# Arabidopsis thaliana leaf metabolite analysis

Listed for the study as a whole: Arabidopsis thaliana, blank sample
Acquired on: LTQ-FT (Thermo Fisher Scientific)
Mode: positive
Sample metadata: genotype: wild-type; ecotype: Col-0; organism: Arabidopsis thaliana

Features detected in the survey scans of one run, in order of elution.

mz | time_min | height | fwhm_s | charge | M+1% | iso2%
308.001 | 0.25 | 8.2e4 | 13 | - | - | -
308.001 | 0.44 | 7.3e4 | 8 | - | - | -
308.001 | 0.53 | 9.0e4 | 14 | - | - | -
309.998 | 0.59 | 8.1e4 | 9 | - | - | -
308.002 | 0.69 | 8.4e4 | 5 | - | - | -
309.998 | 0.76 | 8.2e4 | 21 | - | - | -
308.001 | 0.76 | 8.0e4 | 5 | - | - | -
309.999 | 1.09 | 9.1e4 | 7 | - | - | -
308.001 | 1.09 | 8.8e4 | 11 | - | - | -
308.001 | 1.17 | 7.6e4 | 9 | 1 | 13 | -
309.998 | 1.64 | 8.3e4 | 12 | - | - | -
308.001 | 1.64 | 7.5e4 | 17 | - | - | -
308.001 | 1.73 | 8.1e4 | 14 | 1 | 14 | -
309.998 | 1.92 | 5.7e4 | 4 | - | - | -
308.001 | 1.96 | 8.3e4 | 6 | - | - | -
309.998 | 1.96 | 8.2e4 | 6 | - | - | -
308.001 | 2.06 | 9.1e4 | 10 | - | - | -
308.000 | 2.07 | 5.9e4 | 6 | - | - | -
308.001 | 2.40 | 8.8e4 | 5 | - | - | -
309.998 | 2.49 | 8.5e4 | 11 | - | - | -
1101.696 | 2.58 | 6.2e5 | 52 | 1 | 65 | -
308.001 | 2.61 | 8.3e4 | 7 | - | - | -
310.001 | 2.79 | 4.8e4 | 8 | - | - | -
553.262 | 2.99 | 4.8e4 | 17 | - | - | -
308.001 | 3.12 | 9.5e4 | 5 | - | - | -
309.998 | 3.22 | 9.3e4 | 23 | - | - | -
308.001 | 3.25 | 7.6e4 | 5 | - | - | -
309.998 | 3.53 | 8.6e4 | 19 | - | - | -
308.001 | 3.71 | 8.3e4 | 13 | - | - | -
308.001 | 3.76 | 7.8e4 | 6 | - | - | -
308.001 | 3.84 | 7.5e4 | 5 | - | - | -
308.001 | 3.89 | 8.7e4 | 15 | 1 | 14 | 98
309.998 | 4.10 | 7.9e4 | 6 | - | - | -
308.001 | 4.18 | 7.9e4 | 9 | - | - | -
309.998 | 4.21 | 8.5e4 | 18 | - | - | -
308.001 | 4.30 | 8.6e4 | 15 | - | - | -
308.001 | 4.55 | 8.8e4 | 10 | - | - | -
309.998 | 4.55 | 7.9e4 | 14 | 1 | 13 | -
609.281 | 5.01 | 2.7e6 | 5 | - | - | -
810.415 | 5.01 | 1.2e6 | 4 | 2 | 83 | -
1102.700 | 5.01 | 1.2e6 | 3 | - | - | -
1101.645 | 5.01 | 1.2e5 | 3 | - | - | -
1139.652 | 5.02 | 4.4e6 | 3 | 1 | 66 | -
308.001 | 5.02 | 1.2e6 | 3 | 1 | 10 | 104
235.181 | 5.02 | 5.8e5 | 4 | - | - | -
311.995 | 5.02 | 3.9e5 | 3 | - | - | -
235.181 | 5.02 | 1.5e5 | 3 | - | - | -
342.819 | 5.11 | 4.7e4 | 9 | - | - | -
464.736 | 5.13 | 5.1e4 | 8 | - | - | -
290.847 | 5.14 | 8.5e4 | 6 | - | - | -
380.775 | 5.16 | 5.9e4 | 10 | - | - | -
1139.655 | 5.19 | 9.2e4 | 5 | 1 | 85 | 25
287.162 | 5.19 | 6.0e4 | 15 | 1 | 21 | -
273.137 | 5.19 | 5.3e4 | 8 | - | - | -
542.732 | 5.19 | 5.2e4 | 6 | - | - | -
290.847 | 5.20 | 1.4e5 | 5 | - | - | -
374.809 | 5.20 | 7.2e4 | 7 | - | - | -
458.770 | 5.20 | 6.4e4 | 7 | - | - | -
364.780 | 5.20 | 4.1e4 | 4 | - | - | -
292.845 | 5.22 | 4.7e4 | 7 | - | - | -
448.741 | 5.22 | 4.6e4 | 5 | - | - | -
532.703 | 5.22 | 4.1e4 | 5 | - | - | -
296.066 | 5.37 | 4.7e4 | 6 | - | - | -
381.079 | 5.38 | 4.8e4 | 7 | - | - | -
258.110 | 5.40 | 4.7e4 | 6 | - | - | -
258.110 | 5.46 | 5.2e4 | 6 | - | - | -
309.998 | 5.48 | 5.7e4 | 10 | - | - | -
609.280 | 5.51 | 9.5e4 | 11 | - | - | -
235.180 | 5.51 | 8.8e4 | 10 | 1 | 15 | -
308.001 | 5.51 | 5.6e4 | 14 | - | - | -
309.999 | 5.51 | 5.4e4 | 6 | - | - | -
378.035 | 5.51 | 4.5e4 | 16 | - | - | -
235.181 | 5.54 | 5.2e4 | 6 | 1 | 26 | -
235.181 | 5.58 | 6.7e4 | 4 | - | - | -
235.181 | 5.61 | 6.4e4 | 6 | - | - | -
235.181 | 5.71 | 5.5e4 | 6 | - | - | -
235.180 | 5.74 | 6.2e4 | 4 | 1 | 18 | -
235.180 | 5.79 | 7.0e4 | 10 | 1 | 16 | -
1139.651 | 5.79 | 5.9e4 | 25 | - | - | -
235.181 | 5.85 | 5.7e4 | 4 | 1 | 16 | -
1140.655 | 5.87 | 4.1e4 | 30 | - | - | -
381.079 | 5.96 | 1.2e5 | 4 | - | - | -
235.181 | 5.96 | 6.6e4 | 6 | - | - | -
522.203 | 6.01 | 7.1e4 | 6 | - | - | -
365.105 | 6.01 | 7.0e4 | 12 | - | - | -
543.132 | 6.01 | 4.7e4 | 7 | - | - | -
360.150 | 6.02 | 3.2e5 | 8 | 1 | 14 | -
325.113 | 6.02 | 4.5e4 | 6 | - | - | -
365.106 | 6.04 | 6.7e4 | 4 | - | - | -
381.079 | 6.05 | 1.6e5 | 8 | 1 | 12 | 8
490.177 | 6.05 | 9.1e4 | 6 | - | - | -
1123.677 | 6.15 | 8.0e4 | 19 | - | - | -
1124.681 | 6.24 | 5.7e4 | 19 | - | - | -
309.998 | 6.24 | 4.8e4 | 12 | - | - | -
609.280 | 6.25 | 8.7e4 | 22 | - | - | -
428.037 | 6.27 | 5.3e4 | 6 | - | - | -
810.414 | 6.32 | 5.9e4 | 21 | 2 | 95 | -
235.181 | 6.33 | 1.0e5 | 22 | - | - | -
1102.699 | 6.38 | 7.1e4 | 32 | 1 | 32 | -
781.132 | 6.39 | 8.1e4 | 5 | - | - | -
1101.166 | 6.39 | 6.9e4 | 4 | - | - | -
358.099 | 6.41 | 6.8e5 | 5 | - | - | -
438.056 | 6.41 | 4.9e5 | 6 | 1 | 11 | 13
795.148 | 6.41 | 2.7e5 | 5 | 1 | 22 | 26
875.104 | 6.41 | 1.5e5 | 5 | 1 | 33 | -
785.119 | 6.41 | 8.3e4 | 5 | - | - | -
360.095 | 6.41 | 5.9e4 | 5 | - | - | -
892.131 | 6.41 | 4.1e4 | 6 | - | - | -
599.125 | 6.42 | 4.2e5 | 5 | 1 | 18 | 12
567.135 | 6.42 | 4.0e4 | 4 | - | - | -
1101.696 | 6.44 | 1.2e5 | 21 | - | - | -
1046.330 | 6.44 | 4.7e4 | 9 | 1 | 62 | -
555.135 | 6.45 | 2.8e5 | 6 | 1 | 18 | 13
1050.209 | 6.47 | 1.6e5 | 6 | 1 | 47 | 21
235.181 | 6.47 | 8.2e4 | 11 | - | - | -
460.038 | 6.47 | 5.2e4 | 7 | - | - | -
476.012 | 6.48 | 6.4e4 | 10 | - | - | -
376.038 | 6.62 | 8.5e4 | 126 | 1 | 18 | 12
309.998 | 6.62 | 6.8e4 | 11 | - | - | -
235.181 | 6.68 | 1.4e5 | 16 | - | - | -
308.001 | 6.71 | 7.4e4 | 53 | - | - | -
1139.651 | 6.71 | 4.4e4 | 33 | - | - | -
235.181 | 6.77 | 1.2e5 | 13 | 1 | 19 | -
235.181 | 6.80 | 1.1e5 | 4 | 1 | 20 | -
235.181 | 7.00 | 1.1e5 | 4 | - | - | -
235.180 | 7.07 | 1.2e5 | 12 | - | - | -
309.998 | 7.07 | 6.5e4 | 14 | - | - | -
810.916 | 7.08 | 7.9e4 | 180 | - | - | -
309.998 | 7.17 | 6.5e4 | 11 | - | - | -
235.181 | 7.22 | 1.0e5 | 8 | 1 | 20 | -
235.181 | 7.26 | 1.1e5 | 3 | 1 | 18 | -
309.998 | 7.30 | 4.4e4 | 9 | - | - | -
308.001 | 7.34 | 4.6e4 | 5 | - | - | -
235.181 | 7.64 | 1.2e5 | 36 | - | - | -
235.181 | 7.99 | 9.5e4 | 4 | 1 | 20 | -
308.001 | 8.01 | 5.6e4 | 27 | - | - | -
235.180 | 8.08 | 1.0e5 | 20 | 1 | 15 | -
309.999 | 8.08 | 5.4e4 | 5 | - | - | -
309.999 | 8.16 | 4.5e4 | 6 | - | - | -
235.180 | 8.38 | 1.0e5 | 15 | - | - | -
235.180 | 8.55 | 1.0e5 | 11 | 1 | 15 | -
235.181 | 8.73 | 1.1e5 | 10 | 1 | 17 | -
235.181 | 8.94 | 9.7e4 | 17 | - | - | -
235.181 | 9.03 | 8.2e4 | 4 | - | - | -
348.070 | 9.06 | 8.7e4 | 5 | - | - | -
664.116 | 9.09 | 4.5e4 | 4 | - | - | -
309.999 | 9.12 | 5.0e4 | 6 | - | - | -
235.181 | 9.20 | 1.0e5 | 10 | 1 | 16 | -
309.998 | 9.22 | 5.6e4 | 5 | - | - | -
308.001 | 9.28 | 4.3e4 | 7 | - | - | -
1123.677 | 9.39 | 1.3e5 | 151 | 1 | 69 | 25
235.180 | 9.39 | 9.9e4 | 6 | 1 | 15 | -
235.181 | 9.48 | 1.0e5 | 16 | - | - | -
438.056 | 9.55 | 2.0e5 | 10 | 1 | 12 | 12
358.099 | 9.55 | 1.6e5 | 6 | 1 | 12 | 9
460.038 | 9.55 | 6.2e4 | 12 | - | - | -
1046.329 | 9.55 | 5.3e4 | 9 | 1 | 61 | -
875.104 | 9.55 | 4.8e4 | 7 | 1 | 27 | -
476.011 | 9.55 | 4.5e4 | 12 | - | - | -
892.131 | 9.55 | 4.1e4 | 8 | - | - | -
455.082 | 9.57 | 1.7e5 | 10 | 1 | 10 | 12
795.147 | 9.57 | 5.7e4 | 6 | - | - | -
358.100 | 9.60 | 1.1e5 | 5 | 1 | 17 | -
235.181 | 9.63 | 7.7e4 | 4 | - | - | -
235.181 | 9.69 | 9.6e4 | 9 | - | - | -
235.181 | 9.85 | 9.9e4 | 14 | - | - | -
615.035 | 9.92 | 8.1e4 | 19 | 1 | 22 | -
409.019 | 9.92 | 4.2e4 | 20 | - | - | -
438.980 | 9.95 | 6.0e4 | 16 | 1 | 17 | -
308.021 | 9.95 | 4.2e4 | 8 | 2 | 32 | -
437.973 | 10.01 | 5.5e4 | 19 | - | - | -
424.102 | 10.04 | 1.0e5 | 80 | 1 | 18 | -
235.180 | 10.04 | 1.0e5 | 10 | - | - | -
235.181 | 10.23 | 9.3e4 | 8 | - | - | -
309.999 | 10.23 | 4.2e4 | 6 | - | - | -
235.181 | 10.37 | 1.0e5 | 7 | - | - | -
235.180 | 10.42 | 1.0e5 | 9 | 1 | 18 | -
378.036 | 10.48 | 4.5e4 | 6 | - | - | -
309.998 | 10.69 | 5.7e4 | 46 | - | - | -
438.980 | 10.74 | 4.3e4 | 17 | - | - | -
615.035 | 10.75 | 7.1e4 | 18 | 1 | 25 | -
309.999 | 10.78 | 4.8e4 | 6 | - | - | -
235.181 | 10.85 | 8.8e4 | 3 | 1 | 20 | -
308.001 | 10.85 | 4.8e4 | 7 | - | - | -
235.180 | 10.88 | 1.1e5 | 33 | 1 | 15 | -
308.001 | 11.20 | 4.3e4 | 6 | - | - | -
235.181 | 11.23 | 9.0e4 | 4 | 1 | 18 | -
307.083 | 11.28 | 4.7e4 | 7 | 2 | 41 | -
235.181 | 11.29 | 9.7e4 | 17 | 1 | 17 | -
613.159 | 11.29 | 6.3e4 | 6 | - | - | -
424.102 | 11.31 | 3.0e5 | 8 | 1 | 16 | 5
424.106 | 11.31 | 4.3e4 | 9 | - | - | -
235.181 | 11.35 | 9.6e4 | 8 | - | - | -
308.001 | 11.37 | 3.9e4 | 5 | - | - | -
235.180 | 11.57 | 1.0e5 | 9 | - | - | -
424.102 | 11.62 | 1.0e5 | 4 | - | - | -
424.102 | 11.68 | 2.2e5 | 8 | 1 | 15 | 5
235.181 | 11.74 | 1.0e5 | 12 | 1 | 21 | -
309.998 | 11.82 | 4.3e4 | 12 | - | - | -
235.181 | 11.88 | 9.4e4 | 4 | - | - | -
376.039 | 11.91 | 5.5e4 | 6 | - | - | -
309.999 | 12.03 | 4.9e4 | 6 | - | - | -
235.180 | 12.16 | 1.5e5 | 22 | - | - | -
308.002 | 12.32 | 5.0e4 | 5 | - | - | -
309.999 | 12.40 | 5.9e4 | 7 | - | - | -
235.181 | 12.43 | 1.8e5 | 22 | - | - | -
376.038 | 12.43 | 1.0e5 | 41 | 1 | 18 | 85
309.998 | 12.46 | 8.4e4 | 8 | 1 | 13 | 28
308.001 | 12.51 | 7.7e4 | 18 | - | - | -
235.181 | 12.72 | 1.0e5 | 6 | - | - | -
309.998 | 13.17 | 5.2e4 | 7 | 1 | 19 | -
378.036 | 13.17 | 4.5e4 | 6 | - | - | -
235.181 | 13.19 | 1.1e5 | 21 | - | - | -
235.180 | 13.25 | 1.0e5 | 7 | - | - | -
235.181 | 13.28 | 9.0e4 | 5 | - | - | -
309.998 | 13.36 | 5.8e4 | 35 | - | - | -
235.180 | 13.37 | 1.1e5 | 25 | 1 | 16 | -
235.181 | 13.67 | 8.1e4 | 5 | - | - | -
235.181 | 13.80 | 9.3e4 | 12 | - | - | -
309.998 | 13.82 | 4.7e4 | 3 | - | - | -
309.998 | 13.93 | 5.9e4 | 8 | - | - | -
309.999 | 13.97 | 4.6e4 | 4 | - | - | -
235.180 | 13.99 | 1.2e5 | 13 | - | - | -
308.001 | 14.16 | 4.5e4 | 4 | - | - | -
235.181 | 14.19 | 1.3e5 | 13 | - | - | -
235.181 | 14.30 | 1.2e5 | 5 | - | - | -
235.180 | 14.37 | 1.2e5 | 15 | 1 | 18 | -
235.180 | 14.55 | 1.2e5 | 19 | - | - | -
309.998 | 14.58 | 5.3e4 | 5 | - | - | -
235.180 | 14.84 | 1.2e5 | 9 | - | - | -
235.181 | 15.02 | 1.2e5 | 14 | - | - | -
235.180 | 15.19 | 1.1e5 | 8 | - | - | -
309.998 | 15.21 | 5.8e4 | 7 | - | - | -
308.001 | 15.28 | 4.6e4 | 4 | 1 | 19 | -
235.181 | 15.32 | 1.1e5 | 11 | - | - | -
309.998 | 15.38 | 5.8e4 | 12 | - | - | -
235.181 | 15.41 | 1.2e5 | 4 | 1 | 17 | -
309.998 | 15.41 | 5.5e4 | 5 | - | - | -
235.181 | 15.45 | 1.1e5 | 3 | - | - | -
432.114 | 15.56 | 4.2e4 | 7 | - | - | -
309.998 | 15.57 | 5.7e4 | 14 | - | - | -
235.180 | 15.59 | 1.1e5 | 10 | - | - | -
226.071 | 15.71 | 4.0e4 | 17 | - | - | -
371.127 | 15.73 | 1.0e5 | 7 | 1 | 22 | -
235.181 | 15.96 | 1.2e5 | 28 | 1 | 13 | -
235.181 | 16.13 | 1.2e5 | 8 | 1 | 19 | -
308.001 | 16.17 | 4.7e4 | 4 | - | - | -
309.998 | 16.24 | 5.4e4 | 15 | - | - | -
235.180 | 16.33 | 1.2e5 | 25 | 1 | 19 | -
235.181 | 16.48 | 1.2e5 | 6 | 1 | 15 | -
376.039 | 16.56 | 5.3e4 | 5 | - | - | -
235.181 | 16.70 | 1.3e5 | 13 | - | - | -
309.998 | 16.70 | 6.1e4 | 13 | - | - | -
235.181 | 17.16 | 1.3e5 | 30 | - | - | -
309.999 | 17.19 | 4.0e4 | 5 | - | - | -
235.181 | 17.45 | 1.3e5 | 24 | - | - | -
415.117 | 17.45 | 5.1e4 | 14 | - | - | -
309.998 | 17.45 | 4.6e4 | 8 | 1 | 22 | -
309.998 | 17.54 | 5.9e4 | 15 | - | - | -
668.141 | 17.87 | 6.3e4 | 9 | - | - | -
309.998 | 17.87 | 6.0e4 | 16 | - | - | -
556.618 | 17.87 | 4.2e4 | 11 | 2 | 90 | -
235.181 | 17.88 | 1.4e5 | 40 | 1 | 16 | -
376.039 | 17.88 | 7.2e4 | 4 | - | - | -
667.940 | 17.88 | 5.7e4 | 12 | - | - | -
556.785 | 17.90 | 5.2e4 | 14 | - | - | -
556.952 | 17.91 | 6.1e4 | 13 | - | - | -
309.999 | 17.93 | 4.2e4 | 4 | - | - | -
235.181 | 17.96 | 1.3e5 | 4 | - | - | -
309.998 | 18.09 | 5.5e4 | 9 | - | - | -
309.998 | 18.20 | 6.7e4 | 15 | - | - | -
400.146 | 18.40 | 6.4e4 | 9 | 1 | 15 | -
235.181 | 18.54 | 1.3e5 | 27 | - | - | -
308.001 | 18.71 | 5.1e4 | 4 | 1 | 16 | -
309.998 | 18.81 | 6.1e4 | 15 | - | - | -
235.181 | 18.98 | 1.4e5 | 27 | 1 | 13 | -
893.949 | 19.06 | 4.2e4 | 17 | - | - | -
715.360 | 19.11 | 6.3e4 | 16 | - | - | -
715.561 | 19.12 | 5.1e4 | 16 | - | - | -
596.301 | 19.14 | 6.6e4 | 20 | - | - | -
235.181 | 19.15 | 1.1e5 | 5 | 1 | 26 | -
309.998 | 19.17 | 6.5e4 | 24 | - | - | -
235.180 | 19.20 | 1.4e5 | 26 | - | - | -
309.999 | 19.20 | 5.5e4 | 5 | - | - | -
596.469 | 19.20 | 5.4e4 | 12 | - | - | -
596.636 | 19.23 | 4.0e4 | 16 | - | - | -
309.999 | 19.43 | 5.6e4 | 8 | - | - | -
811.418 | 19.44 | 4.9e4 | 553 | - | - | -
235.181 | 19.55 | 1.3e5 | 5 | - | - | -
309.999 | 19.56 | 4.4e4 | 7 | - | - | -
235.181 | 19.58 | 1.4e5 | 9 | - | - | -
235.181 | 19.69 | 1.3e5 | 9 | - | - | -
342.176 | 19.69 | 4.5e4 | 9 | - | - | -
308.001 | 19.91 | 6.9e4 | 78 | - | - | -
235.180 | 19.93 | 1.4e5 | 10 | 1 | 16 | -
235.181 | 20.01 | 1.4e5 | 28 | - | - | -
309.998 | 20.11 | 6.3e4 | 19 | - | - | -
309.998 | 20.37 | 6.1e4 | 14 | - | - | -
235.181 | 20.47 | 1.3e5 | 8 | 1 | 18 | -
810.916 | 20.50 | 9.5e4 | 560 | 1 | 18 | -
235.181 | 20.53 | 1.4e5 | 13 | - | - | -
309.998 | 20.57 | 6.5e4 | 8 | - | - | -
235.181 | 20.65 | 1.3e5 | 4 | 1 | 19 | -
235.181 | 20.70 | 1.3e5 | 6 | - | - | -
235.180 | 20.83 | 1.4e5 | 10 | - | - | -
309.998 | 20.88 | 5.2e4 | 5 | - | - | -
235.181 | 21.00 | 1.5e5 | 10 | - | - | -
235.181 | 21.05 | 1.5e5 | 11 | - | - | -
309.998 | 21.26 | 6.5e4 | 28 | - | - | -
309.999 | 21.32 | 5.9e4 | 5 | - | - | -
235.181 | 21.41 | 1.4e5 | 16 | - | - | -
235.180 | 21.49 | 1.5e5 | 12 | 1 | 14 | -
309.998 | 21.58 | 5.7e4 | 6 | 1 | 19 | -
235.181 | 21.66 | 1.4e5 | 6 | - | - | -
235.180 | 21.73 | 1.5e5 | 11 | - | - | -
376.040 | 21.79 | 6.5e4 | 9 | - | - | -
1102.699 | 21.82 | 1.1e5 | 346 | - | - | -
252.109 | 21.82 | 8.8e4 | 10 | - | - | -
511.145 | 21.84 | 1.5e5 | 12 | - | - | -
416.157 | 21.84 | 5.2e4 | 10 | - | - | -
1025.177 | 21.85 | 1.1e5 | 12 | 1 | 39 | 28
1102.392 | 21.85 | 7.8e4 | 11 | 1 | 66 | 24
929.255 | 21.85 | 6.4e4 | 8 | - | - | -
1009.213 | 21.85 | 5.7e4 | 9 | 1 | 27 | -
436.143 | 21.85 | 4.2e4 | 9 | - | - | -
907.273 | 21.87 | 2.9e5 | 7 | 1 | 36 | 16
987.230 | 21.87 | 1.2e5 | 8 | 1 | 47 | 29
494.118 | 21.87 | 6.4e4 | 10 | - | - | -
1004.256 | 21.87 | 5.4e4 | 8 | 1 | 64 | -
1041.149 | 21.87 | 5.2e4 | 8 | 1 | 38 | -
414.161 | 21.88 | 6.2e5 | 11 | 1 | 18 | -
516.100 | 21.88 | 1.0e5 | 13 | - | - | -
1103.703 | 21.88 | 4.4e4 | 28 | - | - | -
1118.722 | 21.91 | 7.5e4 | 371 | 1 | 74 | -
532.065 | 21.91 | 6.7e4 | 13 | - | - | -
1056.971 | 21.93 | 4.4e4 | 11 | - | - | -
252.109 | 21.96 | 4.0e4 | 7 | - | - | -
235.180 | 22.01 | 1.4e5 | 6 | 1 | 20 | -
309.998 | 22.05 | 6.3e4 | 31 | - | - | -
308.001 | 22.07 | 5.0e4 | 8 | - | - | -
810.916 | 22.14 | 1.0e5 | 79 | - | - | -
235.181 | 22.23 | 1.4e5 | 23 | - | - | -
309.999 | 22.45 | 4.5e4 | 5 | - | - | -
235.180 | 22.52 | 1.4e5 | 14 | - | - | -
811.418 | 22.62 | 4.7e4 | 75 | - | - | -
1123.677 | 22.69 | 4.0e5 | 922 | - | - | -
1125.684 | 22.69 | 9.9e4 | 273 | - | - | -
309.999 | 22.86 | 5.3e4 | 5 | - | - | -
235.181 | 22.92 | 1.6e5 | 30 | - | - | -
235.181 | 23.15 | 1.5e5 | 13 | 1 | 17 | -
376.038 | 23.24 | 9.8e4 | 47 | - | - | -
308.001 | 23.24 | 6.7e4 | 15 | - | - | -
528.042 | 23.28 | 4.7e4 | 17 | - | - | -
466.095 | 23.30 | 1.0e5 | 16 | - | - | -
369.111 | 23.31 | 2.1e5 | 14 | 1 | 21 | -
1101.696 | 23.31 | 1.7e5 | 304 | - | - | -
817.173 | 23.33 | 7.9e4 | 11 | - | - | -
952.103 | 23.35 | 5.2e4 | 16 | - | - | -
235.181 | 23.36 | 1.5e5 | 14 | - | - | -
235.181 | 23.50 | 1.4e5 | 7 | - | - | -
309.998 | 23.53 | 5.6e4 | 7 | - | - | -
309.998 | 23.60 | 6.3e4 | 18 | 1 | 19 | -
235.181 | 23.62 | 1.7e5 | 20 | 1 | 19 | -
235.181 | 23.79 | 1.1e5 | 5 | 1 | 21 | -
741.223 | 23.84 | 5.3e5 | 8 | 1 | 37 | 9
595.166 | 23.84 | 7.9e4 | 6 | 1 | 32 | -
763.205 | 23.84 | 5.6e4 | 7 | 1 | 34 | -
433.113 | 23.85 | 4.2e4 | 5 | - | - | -
887.281 | 23.85 | 4.2e4 | 5 | - | - | -
309.998 | 23.86 | 6.1e4 | 13 | - | - | -
308.001 | 23.89 | 6.7e4 | 18 | - | - | -
235.181 | 23.92 | 1.5e5 | 19 | - | - | -
376.038 | 23.97 | 9.6e4 | 12 | - | - | -
309.998 | 23.97 | 6.0e4 | 8 | - | - | -
309.998 | 24.17 | 7.3e4 | 13 | - | - | -
309.999 | 24.21 | 5.2e4 | 5 | - | - | -
235.181 | 24.29 | 1.6e5 | 13 | 1 | 17 | -
1124.681 | 24.41 | 2.6e5 | 896 | - | - | -
235.181 | 24.53 | 1.6e5 | 7 | - | - | -
700.281 | 24.55 | 7.8e4 | 7 | 1 | 37 | -
309.998 | 24.55 | 6.9e4 | 8 | - | - | -
235.181 | 24.70 | 1.5e5 | 15 | - | - | -
309.998 | 24.70 | 5.8e4 | 5 | - | - | -
309.999 | 24.90 | 6.1e4 | 5 | - | - | -
235.181 | 24.99 | 1.6e5 | 14 | - | - | -
376.038 | 25.01 | 1.1e5 | 46 | - | - | -
309.998 | 25.01 | 6.8e4 | 5 | 1 | 14 | -
487.192 | 25.02 | 1.1e5 | 9 | 1 | 22 | -
235.181 | 25.11 | 1.7e5 | 14 | 1 | 14 | -
387.201 | 25.20 | 5.5e4 | 5 | - | - | -
308.002 | 25.22 | 4.2e4 | 5 | - | - | -
409.183 | 25.23 | 4.4e4 | 8 | - | - | -
235.181 | 25.26 | 1.5e5 | 4 | - | - | -
309.998 | 25.26 | 6.5e4 | 33 | - | - | -
235.181 | 25.45 | 1.6e5 | 28 | 1 | 4 | -
235.181 | 25.52 | 1.5e5 | 5 | - | - | -
309.998 | 25.63 | 5.9e4 | 10 | - | - | -
235.181 | 25.67 | 1.6e5 | 14 | - | - | -
235.181 | 25.89 | 1.5e5 | 4 | 1 | 20 | -
235.180 | 25.92 | 1.6e5 | 16 | 1 | 19 | -
